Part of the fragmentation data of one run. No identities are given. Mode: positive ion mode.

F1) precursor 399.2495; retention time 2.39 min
57.071 6
59.067 4
143.011 3
173.003 4
180.976 5
199.074 30
217.021 8
256.964 19
274.977 4
279.048 8
299.156 44
338.965 48
356.971 4
399.248 100

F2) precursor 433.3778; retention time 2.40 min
81.068 3
116.970 4
123.115 4
195.033 5
238.088 3
294.246 7
312.980 2
330.967 3
342.270 4
360.289 39
392.182 4
433.376 100

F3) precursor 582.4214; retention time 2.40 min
184.073 10
506.359 8
524.369 100
582.428 17

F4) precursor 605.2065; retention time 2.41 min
59.064 11
195.036 13
217.017 52
411.046 45
568.928 3
605.206 100

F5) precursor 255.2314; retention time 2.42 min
59.065 28
116.969 100
173.079 10
195.035 44
197.045 28
255.230 21

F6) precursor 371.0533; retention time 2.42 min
59.065 17
104.970 5
116.971 78
195.034 100
206.976 10
264.921 20
266.990 16
292.998 8
293.018 4
311.016 26
329.004 33
371.053 74

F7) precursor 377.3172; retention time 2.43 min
98.976 9
123.118 6
196.916 7
214.952 4
256.964 100
274.974 24
304.229 5
316.985 7
317.010 8
340.778 6
377.315 65

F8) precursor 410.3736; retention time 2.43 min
58.074 4
59.063 47
71.089 7
113.134 4
115.075 5
149.023 91
167.033 6
279.164 10
374.313 5
393.227 36
393.316 13
410.372 100

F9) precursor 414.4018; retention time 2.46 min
59.063 27
172.057 9
233.981 7
293.000 11
294.022 13
294.216 4
354.231 16
354.335 5
376.319 100
378.320 8
397.298 14
414.404 51

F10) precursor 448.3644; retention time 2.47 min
59.063 48
116.969 4
195.035 22
196.041 20
199.169 7
239.979 3
253.092 16
254.083 4
372.056 9
387.926 4
430.898 3
431.373 3
448.369 100

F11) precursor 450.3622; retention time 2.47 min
59.063 53
60.070 7
116.969 18
134.980 8
195.036 76
196.042 4
255.225 11
433.196 3
433.208 10
450.360 100

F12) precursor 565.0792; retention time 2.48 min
195.037 29
311.000 6
329.010 13
371.053 100
565.077 11

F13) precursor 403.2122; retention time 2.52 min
149.026 4
217.023 4
238.915 5
239.001 3
280.927 8
282.959 6
298.898 3
298.942 9
300.977 7
340.965 4
342.958 6
342.972 4
358.926 3
403.209 100

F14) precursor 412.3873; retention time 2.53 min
59.063 23
217.017 14
218.020 19
293.002 5
328.081 5
376.317 100
412.385 57

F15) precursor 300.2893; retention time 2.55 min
107.087 13
114.961 25
130.940 21
135.119 16
171.024 12
188.002 38
235.068 19
239.998 29
259.063 35
283.151 21
283.177 56
283.260 39
283.280 31
300.286 100

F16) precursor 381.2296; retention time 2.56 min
172.944 9
195.033 8
218.987 10
234.932 7
239.000 10
260.956 5
260.985 9
279.062 7
320.978 8
321.009 6
321.207 100
338.164 6
339.219 33
340.217 12

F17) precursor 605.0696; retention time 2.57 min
217.019 100
217.146 8
411.045 71

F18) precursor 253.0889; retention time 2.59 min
59.063 43
116.968 74
134.978 6
195.036 100
253.089 11

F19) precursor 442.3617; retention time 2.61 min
59.063 100
100.115 9
258.950 9
321.210 19
322.206 15
322.218 52
327.291 67
340.220 66
349.249 15
384.295 16
407.257 27
425.275 6

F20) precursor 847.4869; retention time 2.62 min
183.097 5
201.110 10
255.156 5
313.241 6
401.215 7
428.249 9
455.252 4
665.896 7
765.948 25
789.561 2
847.487 100

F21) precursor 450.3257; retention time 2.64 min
116.968 19
195.035 100
256.264 80
256.299 27
341.060 5
389.935 11
432.873 4
432.896 20
433.198 8
450.329 16

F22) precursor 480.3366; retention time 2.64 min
195.036 11
286.309 100
480.339 14

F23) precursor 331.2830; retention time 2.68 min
91.054 64
92.060 42
98.979 28
149.022 45
150.027 69
206.089 73
236.201 34
239.239 29
254.223 30
273.018 31
313.276 44
313.342 39
314.150 100
331.281 64

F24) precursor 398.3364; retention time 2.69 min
59.063 68
98.974 4
121.104 8
129.923 9
149.025 5
151.041 7
184.027 8
198.045 5
217.956 6
271.187 6
289.253 13
350.298 25
363.326 29
398.331 100

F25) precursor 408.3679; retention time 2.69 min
59.068 8
89.062 15
133.085 11
149.022 29
195.122 67
251.045 100
391.173 8
391.198 23
391.340 58
391.370 10
408.371 21

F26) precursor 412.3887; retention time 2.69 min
59.063 72
217.017 7
218.025 5
232.978 4
395.237 3
412.388 100

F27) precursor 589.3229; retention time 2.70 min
59.063 16
201.044 2
219.045 4
395.068 18
395.080 4
589.322 100

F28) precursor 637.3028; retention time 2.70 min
337.025 6
393.085 6
469.111 3
525.175 17
581.238 58
637.301 100

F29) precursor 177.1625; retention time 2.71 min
67.056 6
76.959 10
91.057 22
98.977 100
100.956 8
107.090 12
119.092 25
135.126 9
149.027 61

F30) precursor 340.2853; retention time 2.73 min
59.064 100
282.275 6
323.298 4

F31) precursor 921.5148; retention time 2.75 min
161.099 12
175.153 7
193.168 6
285.219 65
668.214 7
786.284 6
786.295 13
904.305 6
904.378 100
921.501 16

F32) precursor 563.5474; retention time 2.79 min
247.242 4
265.253 6
282.281 34
308.197 27
308.260 4
369.295 5
374.241 24
392.253 100
546.420 14
563.544 6

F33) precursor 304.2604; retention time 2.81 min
69.035 7
69.071 5
98.974 4
104.990 8
111.116 10
113.060 100
175.014 5
199.169 11
231.079 8
233.116 5
262.982 15
287.147 21
304.258 89

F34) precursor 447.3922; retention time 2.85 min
59.062 5
116.966 4
116.971 4
123.116 2
149.023 2
195.035 25
253.089 23
282.961 2
308.259 4
374.308 15
389.053 3
389.069 3
389.089 3
447.392 100

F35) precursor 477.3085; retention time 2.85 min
59.062 23
59.069 5
116.969 15
123.115 7
157.019 8
195.037 23
196.041 3
237.074 7
404.356 18
477.308 100

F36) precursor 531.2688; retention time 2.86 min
119.087 75
133.064 13
184.891 11
237.078 17
295.129 5
364.903 16
382.987 22
408.945 6
411.187 22
469.175 6
531.274 100

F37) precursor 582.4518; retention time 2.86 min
196.036 6
283.263 97
565.414 26
565.439 4
582.452 100

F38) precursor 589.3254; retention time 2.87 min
59.063 45
201.039 42
364.871 13
395.070 54
422.896 5
426.948 5
526.840 15
589.333 100

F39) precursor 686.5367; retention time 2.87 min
133.087 25
141.160 4
223.059 11
237.087 6
281.057 9
343.018 7
431.092 16
492.345 12
624.307 5
669.287 19
669.320 34
669.499 34
686.537 100

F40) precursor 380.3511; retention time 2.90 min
81.080 7
195.120 27
223.173 6
251.044 14
251.199 8
320.217 6
320.318 13
338.966 12
345.311 10
356.971 8
362.346 12
363.231 6
363.322 100
380.347 92

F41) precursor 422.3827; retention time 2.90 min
57.074 4
89.060 13
133.076 4
133.091 9
151.095 19
195.034 16
251.043 4
301.281 6
319.281 100
327.039 8
369.315 7
387.311 5
405.355 37
422.388 21

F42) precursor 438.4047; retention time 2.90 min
59.064 22
89.061 12
133.086 26
151.096 7
177.111 5
239.150 100
256.964 5
257.965 9
403.303 5
421.248 7
421.324 5
421.351 37

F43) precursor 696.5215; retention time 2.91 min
309.278 43
441.354 2
679.493 13
679.526 2
694.264 2
696.521 100

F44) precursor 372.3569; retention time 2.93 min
59.063 100
217.960 4
355.111 41
372.357 57

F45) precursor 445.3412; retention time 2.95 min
59.064 100
128.954 9
195.042 13
240.903 17
254.948 53
296.933 5
296.995 10
298.994 24
304.953 19
315.018 20
316.184 10
322.995 15
340.963 15
401.010 6

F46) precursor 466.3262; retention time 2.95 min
155.011 3
294.314 31
312.325 15
346.250 1
448.323 13
466.328 100

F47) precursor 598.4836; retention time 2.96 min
89.061 2
133.083 5
161.119 2
177.115 4
221.138 2
269.163 2
286.312 3
299.297 3
325.214 3
358.290 3
371.235 3
431.260 3
581.462 31
598.487 100

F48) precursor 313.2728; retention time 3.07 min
57.073 5
81.071 6
91.055 76
95.086 6
119.088 4
149.023 94
205.087 25
217.193 9
225.221 98
235.201 8
253.216 100
271.226 7
296.219 8
313.273 30

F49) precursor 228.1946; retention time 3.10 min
55.058 21
67.057 31
69.072 12
81.071 26
83.087 16
95.085 39
97.103 8
109.103 30
133.101 13
147.119 9
175.146 46
193.158 34
211.169 32
228.194 100

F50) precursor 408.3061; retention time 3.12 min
81.020 14
149.026 9
164.108 7
178.120 10
195.121 8
206.152 8
221.174 75
222.183 11
248.165 8
250.177 100
266.173 43
362.303 18
406.290 12
408.308 76

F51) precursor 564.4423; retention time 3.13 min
286.310 8
309.280 100
325.330 8
370.386 33
375.247 6
547.345 6
547.423 21
564.448 69

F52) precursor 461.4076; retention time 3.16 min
81.071 2
123.120 4
195.038 3
209.002 2
257.021 3
277.244 2
301.152 3
322.280 2
340.993 6
388.317 38
420.197 3
425.343 2
426.279 2
461.406 100

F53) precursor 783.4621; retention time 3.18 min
183.106 14
201.118 39
219.049 13
273.171 14
313.237 19
395.077 100
401.215 27
428.245 22
488.209 19
589.090 94
617.124 16
721.463 12
723.454 12
739.355 23

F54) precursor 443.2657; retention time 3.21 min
309.210 35
323.226 100
327.224 13
341.237 36
359.247 4
383.247 30
401.264 8
443.267 31

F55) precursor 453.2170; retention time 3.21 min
59.064 11
201.046 8
217.019 11
239.154 7
259.065 100
327.073 19
327.083 27
369.131 19
411.178 34
435.875 7
435.888 5
453.212 44

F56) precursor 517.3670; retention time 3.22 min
149.076 13
232.982 34
239.239 8
250.992 10
261.133 8
310.275 26
323.214 7
338.201 6
387.304 100
397.232 6
457.267 9
459.294 7
499.354 59
517.370 63

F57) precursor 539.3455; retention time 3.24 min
116.968 4
195.035 39
299.053 2
309.218 5
419.219 2
419.236 2
443.267 2
443.275 10
465.265 2
481.324 2
498.277 3
539.344 100

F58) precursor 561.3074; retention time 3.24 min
217.019 100
367.282 8
501.160 5
501.325 11
519.283 7
561.312 25

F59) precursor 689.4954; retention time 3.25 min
327.233 5
345.230 7
405.234 21
423.235 4
495.321 6
615.475 5
629.473 100
647.480 32
689.503 57

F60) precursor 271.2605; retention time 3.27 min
57.074 4
225.080 25
271.263 100

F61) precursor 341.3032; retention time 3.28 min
59.065 5
152.061 9
165.063 5
228.093 10
229.050 7
259.071 5
265.057 6
306.171 5
323.225 100

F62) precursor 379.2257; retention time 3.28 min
71.088 6
81.074 31
123.116 57
124.119 11
149.021 41
184.994 16
195.117 5
217.018 38
249.072 22
250.085 5
256.966 22
338.187 13
338.206 100
362.237 7

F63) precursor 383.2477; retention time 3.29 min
323.226 100
341.236 37
383.251 18

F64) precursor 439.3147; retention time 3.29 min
239.142 6
336.178 5
338.202 100
356.202 13
356.237 8
397.232 21
439.316 72

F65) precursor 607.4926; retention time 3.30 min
217.014 18
218.025 15
253.086 4
262.980 7
323.225 100
341.231 50
487.231 11
547.206 14
547.234 6
547.257 24
549.336 6
607.484 35

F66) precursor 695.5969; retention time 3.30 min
59.064 4
217.019 34
217.031 6
329.241 13
351.310 100
411.047 58
411.238 9
580.541 10
635.499 11
695.598 18

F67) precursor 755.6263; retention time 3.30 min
59.066 3
123.119 1
217.019 11
329.237 5
411.045 21
411.247 5
561.460 2
682.518 3
682.563 4
695.155 2
695.510 19
738.616 7
755.637 100

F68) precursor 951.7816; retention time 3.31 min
309.210 5
323.228 13
607.500 41
667.513 100
685.510 6
757.638 8
847.490 9
891.766 15
951.770 5

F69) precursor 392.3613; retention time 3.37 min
59.063 100
98.977 5
123.117 10
149.022 15
150.027 12
204.186 7
234.202 21
271.941 19
355.789 14
356.293 4

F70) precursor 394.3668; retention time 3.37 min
67.056 8
79.064 3
133.089 7
149.020 4
195.123 16
232.983 7
293.014 3
311.010 3
359.332 8
376.362 7
377.236 4
377.339 77
394.367 100

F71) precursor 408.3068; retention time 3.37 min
81.019 24
149.021 25
150.091 14
164.112 14
178.125 8
192.137 9
206.146 9
220.164 14
221.173 96
222.180 17
250.179 100
266.170 37
362.304 28
408.305 54

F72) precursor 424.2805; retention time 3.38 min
129.094 11
133.086 11
167.035 4
177.106 8
237.149 29
237.162 15
239.150 24
266.154 15
323.216 100
341.231 79
407.324 45

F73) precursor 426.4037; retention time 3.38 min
59.063 26
59.073 8
217.967 4
391.344 15
391.360 20
409.312 10
409.369 21
426.400 100

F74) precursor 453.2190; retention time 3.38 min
217.013 24
239.145 7
259.064 36
304.917 12
327.074 89
339.272 16
369.126 100
411.170 89
453.222 60

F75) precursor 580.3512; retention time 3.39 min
116.971 13
195.036 100
580.344 22

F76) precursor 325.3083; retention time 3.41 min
57.075 15
100.114 15
180.175 49
195.040 15
208.169 100
220.971 56
226.179 39
265.254 40
283.259 34
307.252 15
307.296 17
308.259 76
308.287 29
308.304 29

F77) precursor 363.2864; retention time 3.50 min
138.997 3
149.022 17
198.973 4
214.925 3
242.947 3
242.961 5
247.132 3
251.124 5
263.092 2
266.983 3
302.932 4
302.978 6
346.304 4
363.286 100

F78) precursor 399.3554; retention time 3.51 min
57.073 6
59.063 100
123.118 9
174.935 6
199.072 47
214.953 11
217.021 5
256.964 32
274.970 11
299.161 54
338.967 61
362.812 11
381.321 9
382.285 7

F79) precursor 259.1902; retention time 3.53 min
59.065 5
98.974 24
138.974 21
157.974 34
158.015 67
158.030 15
180.976 64
217.025 62
218.028 100

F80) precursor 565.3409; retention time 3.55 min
116.967 7
195.035 94
310.998 7
329.003 22
329.019 6
371.052 100
398.940 4

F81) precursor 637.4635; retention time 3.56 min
59.066 1
89.062 3
133.084 13
385.366 7
399.844 5
475.423 10
494.301 6
502.827 8
619.219 2
628.951 33
637.461 100

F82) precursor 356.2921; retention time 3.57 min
59.065 4
100.074 2
199.072 1
211.137 1
230.908 1
251.227 1
251.237 9
253.142 11
268.006 1
279.233 9
338.340 5
339.281 7
339.322 21
356.291 100

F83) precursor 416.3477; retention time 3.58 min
55.056 2
199.073 9
299.164 7
311.947 2
311.989 2
314.990 2
354.898 4
381.322 18
399.244 46
416.348 100

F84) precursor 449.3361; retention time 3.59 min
59.064 79
195.034 26
214.946 7
238.950 23
241.004 10
262.979 5
284.929 8
298.972 8
301.007 5
386.952 6
431.035 10
449.338 100

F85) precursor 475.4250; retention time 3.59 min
123.117 7
195.038 4
251.049 4
295.198 3
307.105 5
355.241 7
363.166 16
393.296 11
402.336 18
402.349 4
414.970 13
419.226 3
440.348 4
475.424 100

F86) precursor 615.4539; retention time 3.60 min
89.060 2
133.082 7
195.036 2
421.218 5
421.236 5
434.942 5
598.387 11
606.930 6
606.945 25
615.455 100

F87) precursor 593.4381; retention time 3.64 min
89.061 4
133.086 9
177.113 5
195.037 15
253.086 4
265.166 3
284.305 2
309.189 3
355.796 5
458.789 5
533.200 3
576.397 6
584.925 25
593.441 100

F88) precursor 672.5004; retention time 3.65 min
227.128 9
381.229 17
399.237 30
467.370 25
467.412 5
483.366 29
547.016 17
548.146 5
559.044 5
637.470 38
655.301 6
655.469 16
655.526 4
672.502 100

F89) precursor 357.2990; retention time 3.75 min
59.063 75
128.953 29
148.903 31
213.187 100
217.011 30
237.006 82
250.190 33
256.967 25
267.269 19
284.302 36
296.957 33
297.085 25
340.356 80
357.296 56

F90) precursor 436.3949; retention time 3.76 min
71.090 5
89.062 7
133.085 9
149.021 10
195.120 6
271.977 5
316.003 8
401.342 6
419.313 6
419.372 100
436.398 37

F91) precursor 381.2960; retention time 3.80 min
172.944 12
190.947 3
195.036 5
200.976 4
214.992 4
216.986 3
239.003 3
260.955 8
260.984 6
261.026 6
278.983 9
319.004 3
321.005 10
381.298 100

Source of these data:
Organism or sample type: Mus musculus
Material: Retina
Genotype: db/db diabetic
Health: diabetic
Method: positive ion mode
Project: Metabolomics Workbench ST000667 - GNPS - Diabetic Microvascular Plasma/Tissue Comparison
